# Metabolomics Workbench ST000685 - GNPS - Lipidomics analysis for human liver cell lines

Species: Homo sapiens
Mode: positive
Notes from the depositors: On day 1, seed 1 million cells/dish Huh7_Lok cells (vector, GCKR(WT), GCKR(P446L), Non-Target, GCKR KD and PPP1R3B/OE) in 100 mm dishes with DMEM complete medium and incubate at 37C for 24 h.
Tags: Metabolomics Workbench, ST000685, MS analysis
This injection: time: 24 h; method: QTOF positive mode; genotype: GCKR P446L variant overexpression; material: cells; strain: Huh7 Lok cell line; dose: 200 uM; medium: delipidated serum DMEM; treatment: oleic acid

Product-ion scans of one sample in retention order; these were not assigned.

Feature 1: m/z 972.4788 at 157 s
Ion m/z	Relative
972.4800	20
655.3355	4
654.3323	30
638.3082	18
637.3055	100
635.2523	1
582.2460	2
581.2432	13
525.1785	2

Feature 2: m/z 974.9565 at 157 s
Ion m/z	Relative
974.9569	73
966.9534	2
966.4467	3
660.2900	12
659.2880	77
657.1722	1
655.3374	3
654.3316	16
640.3164	1
638.3082	18
637.3059	100
582.2485	2
581.2422	13
525.1847	2

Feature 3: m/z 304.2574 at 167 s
Ion m/z	Relative
304.2613	100
262.9795	6
212.2396	2
135.0820	3
113.0622	3
104.9918	2
69.0698	1
67.0567	2
64.9783	1

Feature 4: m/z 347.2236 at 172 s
Ion m/z	Relative
347.2249	100
149.0291	5
128.9544	1
93.0712	4

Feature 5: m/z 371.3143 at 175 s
Ion m/z	Relative
371.3130	100
355.0682	64
353.3067	26
353.2616	22
310.3079	52
268.9723	12
267.0004	54
259.1914	22
161.1318	12
147.0647	24
129.0535	95
111.0458	29
101.0594	31
59.0628	13

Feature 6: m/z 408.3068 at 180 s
Ion m/z	Relative
408.3088	70
406.2921	22
362.3028	27
266.1723	34
250.1776	100
222.1824	5
221.1742	64
220.1670	6
206.1507	9
192.1349	5
178.1206	7
164.1046	7
94.0266	5
81.0197	14

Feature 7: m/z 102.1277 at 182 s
Ion m/z	Relative
102.1290	100
74.0974	2
72.0843	1
60.0832	30
60.0470	93
60.0116	1
59.9010	2
58.0795	1
58.0675	4
57.0737	1

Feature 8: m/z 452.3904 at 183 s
Ion m/z	Relative
452.3894	97
435.3640	30
239.1834	7
239.1475	100
177.1129	6
151.1080	4
151.0936	3
133.0869	5
89.0621	14

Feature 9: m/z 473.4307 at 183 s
Ion m/z	Relative
473.4292	54
415.2785	3
88.1125	100
88.0792	4

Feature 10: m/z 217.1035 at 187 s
Ion m/z	Relative
217.1040	100
174.1286	5
173.1058	5
157.1006	7
157.0290	22
155.0632	5
146.0780	12
128.0737	9
128.0617	2
98.9758	17
54.9915	1

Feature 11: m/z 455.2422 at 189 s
Ion m/z	Relative
455.2435	100
438.3401	1
437.3272	1
414.2697	10
413.2697	1
395.2472	1
395.2281	3
373.2390	1
369.2321	3
323.2324	1
321.2080	2
105.0304	1

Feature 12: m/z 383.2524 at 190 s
Ion m/z	Relative
383.2538	100
365.3208	5
365.2985	2
359.2467	5
341.2340	39
323.2248	97
309.2075	2
301.1399	32
291.2686	5
282.2813	4
273.2542	4
159.1179	3
128.1108	2
81.0690	2

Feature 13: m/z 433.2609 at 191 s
Ion m/z	Relative
433.2576	1
391.2504	7
373.2878	13
373.2401	100
367.2796	8
299.2541	2

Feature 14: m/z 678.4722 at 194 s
Ion m/z	Relative
678.4719	100
676.2892	1
661.4367	3
660.2403	1
618.4763	1
618.3474	1
617.4528	1
334.3331	1
333.9616	1
329.2434	1
291.2303	2
184.0729	14
133.0891	1

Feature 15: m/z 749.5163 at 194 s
Ion m/z	Relative
749.5231	87
689.5013	100
633.4705	2
629.4813	4
615.4641	20
465.2500	35
437.2547	4
405.3019	1
405.2262	4
391.2152	6
367.2802	2
213.0056	1

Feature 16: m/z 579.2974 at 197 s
Ion m/z	Relative
579.2928	18
519.3096	4
519.2728	1
519.2460	1
519.1885	1
301.1397	100
184.0706	1

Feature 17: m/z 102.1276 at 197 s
Ion m/z	Relative
102.1292	100
74.0980	2
72.0826	1
61.0673	1
60.0834	34
60.0466	91
58.0668	7
57.0699	1
53.0041	1

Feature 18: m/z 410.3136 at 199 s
Ion m/z	Relative
368.2549	43
364.3123	14
350.2474	100
268.1735	37
267.1722	13
252.1822	52
251.1808	48
250.1733	34
223.1803	37
222.1769	67
221.1730	52
208.1563	21
193.1379	14
81.0203	13

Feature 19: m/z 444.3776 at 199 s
Ion m/z	Relative
444.3784	100
427.3814	2
427.3318	1
384.2527	1
363.2941	1
328.2209	3
324.2247	2
323.2179	1
311.2967	1
310.2106	2
309.2141	2
185.1174	2
59.0868	1
59.0625	77

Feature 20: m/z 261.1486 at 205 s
Ion m/z	Relative
202.9505	7
201.0700	10
177.0147	3
160.0340	18
159.9997	12
159.0354	32
158.0118	6
141.0043	11
140.0043	16
99.9796	20
98.9752	100

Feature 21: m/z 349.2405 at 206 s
Ion m/z	Relative
349.2395	100
314.9389	2
286.9010	6
282.2834	1
268.8865	1
114.0669	1

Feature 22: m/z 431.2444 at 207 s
Ion m/z	Relative
431.2432	100
413.3547	1
413.3197	4
371.2362	7
367.2524	1
349.2408	18
312.3183	2
312.2995	8
310.8895	3
285.3517	3
88.1125	3

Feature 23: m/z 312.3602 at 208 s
Ion m/z	Relative
312.3618	100
295.2190	4
295.2018	3
267.2716	2
210.9271	3
205.0854	4
149.0233	9
117.0915	1
91.0533	6
81.0744	1
60.0830	1
57.0713	2

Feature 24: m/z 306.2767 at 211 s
Ion m/z	Relative
306.2744	100
289.2734	4
289.2243	8
289.1931	2
289.1610	9
264.9550	2
227.1993	5
220.9712	1
219.1752	13
219.1696	2
158.9755	1
113.0612	1
88.1130	4
56.9679	2

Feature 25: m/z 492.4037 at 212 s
Ion m/z	Relative
492.3992	65
475.2957	73
433.2757	4
432.2521	8
419.2349	39
417.0745	5
380.1689	8
363.1722	49
307.1279	4
307.1096	33
297.2769	4
251.0450	25
248.1590	4
102.1271	100

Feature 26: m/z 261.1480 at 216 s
Ion m/z	Relative
201.0602	5
201.0253	8
178.0507	10
177.0465	8
160.0359	13
159.9989	14
159.0326	30
158.9954	13
158.0089	5
141.0059	19
140.9636	5
140.0013	25
99.9788	18
98.9756	100

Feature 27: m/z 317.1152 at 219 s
Ion m/z	Relative
317.1141	100
298.8925	2
274.9735	30
258.2403	4
256.9637	98
256.9406	3
240.9455	3
226.1824	2
198.9605	3
196.9433	5
171.1380	3
159.1232	3
128.9530	9
98.9759	11

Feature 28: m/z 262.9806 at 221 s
Ion m/z	Relative
262.9810	100
219.0874	3
203.1121	14
203.0793	10
143.0526	33
132.1422	6
104.9912	39
101.0064	23
82.9974	6

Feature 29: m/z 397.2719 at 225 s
Ion m/z	Relative
379.4097	32
379.3346	48
378.9782	16
365.3047	24
354.9070	31
337.2475	71
337.2209	15
319.2951	37
295.2583	14
285.1646	98
175.1475	16
173.0403	100
155.0334	91
128.9566	19

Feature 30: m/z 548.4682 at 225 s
Ion m/z	Relative
548.4678	21
531.4005	2
507.2314	1
270.3142	100
149.0223	2

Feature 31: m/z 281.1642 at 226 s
Ion m/z	Relative
281.1650	15
220.9720	2
207.0905	13
206.0903	4
205.0844	3
161.0110	2
151.0278	100
150.0257	77
149.0228	59
123.0331	5
122.0312	6
121.0289	4
93.0342	2
57.0735	2

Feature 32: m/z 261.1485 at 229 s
Ion m/z	Relative
220.1035	7
201.0621	13
201.0278	7
178.0071	30
177.0436	10
160.0362	34
159.9965	12
159.0320	33
158.9956	27
141.0044	26
140.0003	31
99.9777	23
98.9744	100
71.9533	12

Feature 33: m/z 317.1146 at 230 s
Ion m/z	Relative
317.1150	100
302.1526	5
299.2281	5
274.9722	35
257.0736	6
256.9995	11
256.9633	97
256.8836	6
232.9609	3
214.9518	5
172.9455	17
154.9327	5
128.9516	5
98.9797	17

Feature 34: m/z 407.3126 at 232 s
Ion m/z	Relative
407.3126	100
389.3389	1
365.3120	1
363.2861	10
346.9532	1
270.2458	1
214.9532	1
184.0735	1
155.0088	2
98.9883	1

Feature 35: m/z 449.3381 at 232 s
Ion m/z	Relative
449.3446	100
389.3337	2
361.3052	2
310.3165	1
124.0842	1
123.1200	1
59.0908	2
59.0621	79

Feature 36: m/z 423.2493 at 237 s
Ion m/z	Relative
423.2522	100
406.3605	4
405.3596	13
381.1632	4
373.3154	4
365.1082	3
364.3494	2
363.3233	7
363.2108	2
363.1509	2
362.9203	9
360.8611	4
193.0829	3
145.1028	2

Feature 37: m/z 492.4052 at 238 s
Ion m/z	Relative
492.3985	37
475.4074	2
475.2980	35
432.7753	3
419.2322	15
369.0058	3
364.3683	3
363.1703	38
307.1097	7
251.0478	5
149.0223	2
102.1279	100
102.0926	3
60.0838	3

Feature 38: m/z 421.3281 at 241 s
Ion m/z	Relative
421.3264	100
403.3534	5
403.2838	4
379.1790	3
364.3542	6
361.1519	6
338.9673	19
326.0399	13
308.2987	4
300.9918	5
275.0092	9
256.9984	19
256.9659	3
198.9568	3

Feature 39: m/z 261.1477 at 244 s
Ion m/z	Relative
219.0700	10
201.0604	5
160.0447	38
159.9968	15
159.0340	17
158.9993	13
149.0244	46
141.0041	28
139.9975	16
99.9780	21
98.9749	100

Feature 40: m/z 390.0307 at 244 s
Ion m/z	Relative
167.0341	13
149.0234	100
135.0806	4

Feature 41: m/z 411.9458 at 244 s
Ion m/z	Relative
395.3515	4
301.1396	1
167.0340	5
149.0234	100
121.0284	17
72.0826	1
71.0915	2

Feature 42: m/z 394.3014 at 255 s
Ion m/z	Relative
394.3000	100
377.3251	9
377.2604	4
353.2412	1
282.1715	3
263.1553	1
195.1212	9
169.0404	7
152.0303	4
151.0290	9
150.0268	11
149.0230	9
133.0854	1
89.0618	4

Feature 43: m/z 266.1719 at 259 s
Ion m/z	Relative
266.1727	100
249.1905	2
249.1703	4
224.1313	2
224.0984	3
206.0874	10
193.9813	3
192.0715	5
183.0109	2
165.0037	4
150.0258	88
149.0226	75
122.0310	4
121.0281	7

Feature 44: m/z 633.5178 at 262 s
Ion m/z	Relative
633.5162	100
615.5045	8
573.4959	1
559.4763	2
545.4643	37
531.4469	18
517.4330	2
502.4438	1
473.4052	1
459.3881	1
445.3752	1
375.2961	3
362.2898	2
166.0699	1

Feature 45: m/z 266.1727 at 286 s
Ion m/z	Relative
266.1708	81
249.1845	2
205.0805	2
183.0154	6
165.0062	11
164.9495	5
150.0267	100
149.0231	100
121.0301	8
93.0399	1

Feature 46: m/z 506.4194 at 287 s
Ion m/z	Relative
489.3313	15
489.3110	17
471.2299	7
470.8401	7
433.2531	23
401.9930	4
390.3064	2
377.1892	6
284.3350	4
268.9980	7
88.1134	100

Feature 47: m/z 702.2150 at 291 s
Ion m/z	Relative
702.2111	52
667.1706	8
643.4324	6
519.4351	6
445.1190	19
429.0869	16
371.1009	29
355.0693	27
341.0175	12
297.0807	6
284.3300	100
281.0497	10
223.0617	7
184.0719	84

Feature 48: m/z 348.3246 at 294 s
Ion m/z	Relative
348.3235	100
331.0068	27
314.9214	15
288.8632	7
276.8969	5
176.9882	6

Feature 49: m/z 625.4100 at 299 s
Ion m/z	Relative
625.4097	100
607.3792	1
501.3291	2
285.3396	2
227.1620	3
222.8750	2
133.0805	1
105.0709	18
79.0532	2

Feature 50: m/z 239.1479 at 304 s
Ion m/z	Relative
222.1552	14
180.9798	18
163.0755	100
151.0931	6
133.0879	5
105.0344	60
98.9756	27
89.0617	26
59.0510	10

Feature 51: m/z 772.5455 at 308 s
Ion m/z	Relative
772.5474	100
754.5390	1
713.4733	15
698.5284	1
685.4118	1
589.4803	19
313.2744	1
184.0724	3

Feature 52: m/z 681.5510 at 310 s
Ion m/z	Relative
681.5510	100
679.3720	1
622.4766	33
498.4836	18
492.4756	1
474.4650	2
468.4745	2

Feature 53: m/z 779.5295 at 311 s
Ion m/z	Relative
779.5285	100
777.0076	1
750.4904	1
719.4734	2
697.5240	81
692.4350	5
638.4507	26
514.4578	14
361.2732	1
339.2875	2
185.0767	2
184.0724	10

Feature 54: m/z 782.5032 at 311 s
Ion m/z	Relative
782.5002	100
724.4851	8
723.4866	5
697.5247	58
665.4124	3
641.5112	5
638.4507	18
623.4995	2
599.5002	3
599.4699	2
597.4841	2
541.4231	2
514.4581	8
184.0717	3

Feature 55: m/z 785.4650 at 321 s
Ion m/z	Relative
785.4654	33
767.5548	2
700.5399	2
700.4853	15
641.4492	2
641.4098	3
602.4802	3
600.5067	100
599.5044	13
517.4201	2
362.2785	2
314.2794	3
313.2743	7
203.1788	2

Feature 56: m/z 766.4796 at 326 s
Ion m/z	Relative
766.4789	100
748.5087	1
707.4067	18
700.5585	1
625.5190	7
583.4141	1
577.5089	7
575.4990	1
545.4554	2
516.3006	1
490.2893	2
339.2878	4
313.2727	2
184.0726	8

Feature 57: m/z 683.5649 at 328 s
Ion m/z	Relative
683.5668	100
681.3508	1
624.4919	35
623.3077	1
500.5016	18
494.4917	4
429.0938	1
131.0065	1

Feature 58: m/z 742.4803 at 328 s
Ion m/z	Relative
742.4796	100
683.4056	21
682.5579	1
601.5172	1
601.4827	1
559.4961	1
559.4111	1
523.3973	1
521.4543	1
184.0724	10
162.9543	2
86.0976	1

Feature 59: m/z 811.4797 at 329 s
Ion m/z	Relative
726.5015	8
667.4344	1
626.5222	100
625.5185	13
340.2932	5
339.2891	6

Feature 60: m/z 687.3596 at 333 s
Ion m/z	Relative
546.4581	100
546.4066	4
545.4582	10
279.1517	2
184.0823	2
184.0757	7
149.0209	1

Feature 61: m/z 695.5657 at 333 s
Ion m/z	Relative
695.5638	100
636.4926	26
580.5361	2
512.5002	14
506.4909	1
488.4779	2
482.4871	3
186.0765	1
185.0753	1
184.0716	4

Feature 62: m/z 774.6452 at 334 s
Ion m/z	Relative
774.6456	100
772.0623	10
756.5419	6
703.5683	6
703.4282	6
668.4392	8
602.5187	8
591.4815	5
591.4378	8
589.5178	74
522.4554	5
339.2960	5
184.0726	84
86.0965	8

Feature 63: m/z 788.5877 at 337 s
Ion m/z	Relative
788.5935	98
730.5372	100
729.5063	4
729.4434	3
647.5549	2
647.5009	7
629.5510	1
605.5132	5
605.4543	4
603.5267	31
602.5217	5
601.5203	6
339.2884	1
184.0727	32

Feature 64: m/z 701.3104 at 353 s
Ion m/z	Relative
683.5562	15
603.5715	3
560.4798	49
521.5106	8
520.5023	5
503.4947	5
184.0994	5
184.0724	100
124.9975	5

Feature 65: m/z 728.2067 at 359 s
Ion m/z	Relative
726.1792	4
669.4464	100
545.4539	63
523.4717	33
441.2364	2
413.2055	2
184.0728	4
146.9815	22
86.0973	2

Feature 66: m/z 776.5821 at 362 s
Ion m/z	Relative
776.5770	100
774.0712	1
718.5377	1
717.4420	1
635.5026	28
593.4551	1
591.5333	16
184.0728	23
124.9998	1

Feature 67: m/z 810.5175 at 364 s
Ion m/z	Relative
810.5204	100
806.5647	6
767.4653	8
728.5734	4
728.5249	7
669.5345	4
669.4816	7
625.5151	25
545.4579	5
262.0494	11
207.9964	6
186.0768	5
185.0762	8
184.0729	41

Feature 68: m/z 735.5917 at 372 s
Ion m/z	Relative
733.1977	3
187.0801	5
186.0774	35
185.0760	44
184.0732	100
124.9992	3

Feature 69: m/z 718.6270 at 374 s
Ion m/z	Relative
716.2845	3
700.5839	7
549.4896	2
185.0765	35
184.0737	100
125.0006	4
86.0980	2

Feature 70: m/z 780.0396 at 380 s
Ion m/z	Relative
780.0346	1
778.0355	4
721.4770	100
639.5220	3
597.4850	82
579.5333	1
575.5022	21
467.2521	2
439.2227	1
184.0730	5
146.9806	14
86.0968	2

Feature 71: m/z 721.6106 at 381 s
Ion m/z	Relative
719.2328	3
575.5034	2
186.0772	1
185.0761	23
184.0733	100
124.9995	3
86.0980	1

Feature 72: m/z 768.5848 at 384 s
Ion m/z	Relative
758.5670	4
751.5485	5
709.4785	22
627.5269	100
626.5206	13
625.5193	8
599.4999	2
585.4852	17
579.5349	62
563.5039	5
340.2929	5
339.2888	4
184.0713	10
146.9809	3

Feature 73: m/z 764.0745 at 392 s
Ion m/z	Relative
721.4785	9
641.5150	1
623.5021	29
601.5183	5
579.5343	100
340.2837	1
327.2862	1
184.0723	6
164.0069	4

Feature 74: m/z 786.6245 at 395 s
Ion m/z	Relative
784.0543	5
186.0775	17
185.0760	41
184.0732	100
124.9992	4

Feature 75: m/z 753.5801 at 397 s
Ion m/z	Relative
753.5854	100
713.4472	7
694.5211	39
625.9266	8
625.4227	22
613.5212	39
612.5116	5
570.5187	22
551.5034	23
479.3300	9
479.2734	5
478.3290	92
478.2968	5
419.2572	8

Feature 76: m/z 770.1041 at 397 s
Ion m/z	Relative
768.0944	7
756.5469	20
629.5363	97
628.5297	63
627.5281	46
626.5192	19
625.5137	11
601.5196	55
575.5012	9
479.3330	9
478.3242	12
342.3047	10
341.2943	8
184.0719	100

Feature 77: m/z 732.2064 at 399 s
Ion m/z	Relative
730.1953	2
591.5243	32
590.5214	6
589.5184	3
185.0754	4
184.0726	100
124.9993	1

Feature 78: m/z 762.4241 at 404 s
Ion m/z	Relative
760.1375	9
579.5269	1
498.3469	1
497.3440	1
186.0778	30
185.0759	54
184.0733	100
125.0002	6
86.0978	3

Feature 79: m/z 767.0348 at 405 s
Ion m/z	Relative
708.5240	2
707.5178	1
626.5226	100
625.5193	24
584.5272	1
578.5245	3
577.5309	1
478.3295	1
342.3092	1
341.3050	2
340.2950	3
339.2904	5
203.1788	1
184.0731	1

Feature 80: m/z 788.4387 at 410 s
Ion m/z	Relative
786.0692	10
524.3619	2
523.3591	2
506.3503	1
505.3481	1
186.0774	30
185.0753	54
184.0727	100
124.9999	7
86.0974	3

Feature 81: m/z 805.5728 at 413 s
Ion m/z	Relative
805.5732	100
765.4712	2
718.5385	4
666.2840	2
664.9507	2
664.4447	6
620.5641	2
603.5341	5
577.5215	5
523.3190	1
505.3453	3
504.3440	23
445.2713	2
184.0722	2

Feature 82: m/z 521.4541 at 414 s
Ion m/z	Relative
521.4564	100
503.5010	3
491.5001	1
283.2821	3
282.2778	2
265.2717	16
264.2679	13
253.2715	2
252.2683	1
237.2384	1
236.2371	1
211.2038	1
183.1743	1
95.0863	1

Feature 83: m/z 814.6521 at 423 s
Ion m/z	Relative
811.9965	7
186.0773	17
185.0759	41
184.0730	100
124.9995	3

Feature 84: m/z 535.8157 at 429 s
Ion m/z	Relative
533.8082	2
517.5189	21
505.5186	7
283.2824	17
282.2791	16
271.2824	2
270.2790	2
265.2721	100
264.2686	95
253.2715	11
252.2682	11
82.0657	1

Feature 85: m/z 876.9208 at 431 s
Ion m/z	Relative
876.9230	94
537.5343	12
340.3935	100

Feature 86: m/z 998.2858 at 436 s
Ion m/z	Relative
998.2906	100
981.5656	2
963.2160	4
921.5679	2
835.6062	2
834.6111	4
503.1038	8
445.1220	13
429.0842	14
371.1010	24
355.0707	25
341.0137	12
299.0603	3
281.0491	5

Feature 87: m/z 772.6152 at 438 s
Ion m/z	Relative
770.0765	1
631.5568	100
630.5527	13
629.5476	7
343.3118	3
342.3084	5
341.3044	4
184.0728	23

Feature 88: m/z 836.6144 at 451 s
Ion m/z	Relative
836.6149	100
833.9207	1
777.5406	15
653.5476	11
631.5648	3
146.9813	1

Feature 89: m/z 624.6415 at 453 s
Ion m/z	Relative
624.6389	100
615.4942	25
607.5264	4
607.3901	62
606.6296	4
589.5112	6
551.3301	36
537.5339	10
495.2674	25
439.2021	9
353.2694	6
311.2553	4
264.2698	4
88.1130	38

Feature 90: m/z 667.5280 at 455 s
Ion m/z	Relative
667.5203	100
611.4026	7
607.3900	61
555.3391	5
554.3362	4
551.3292	28
499.2769	4
498.2737	3
495.2654	39
439.2030	18
383.1409	8
339.2888	5
327.0780	3
311.2365	4

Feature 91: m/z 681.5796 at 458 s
Ion m/z	Relative
681.5815	4
664.4572	100
663.4534	3
662.3175	2
608.3948	61
607.3911	9
552.3322	36
551.3288	13
496.2697	24
495.2661	15
440.2078	8
439.2031	5
384.1442	2
383.1398	1
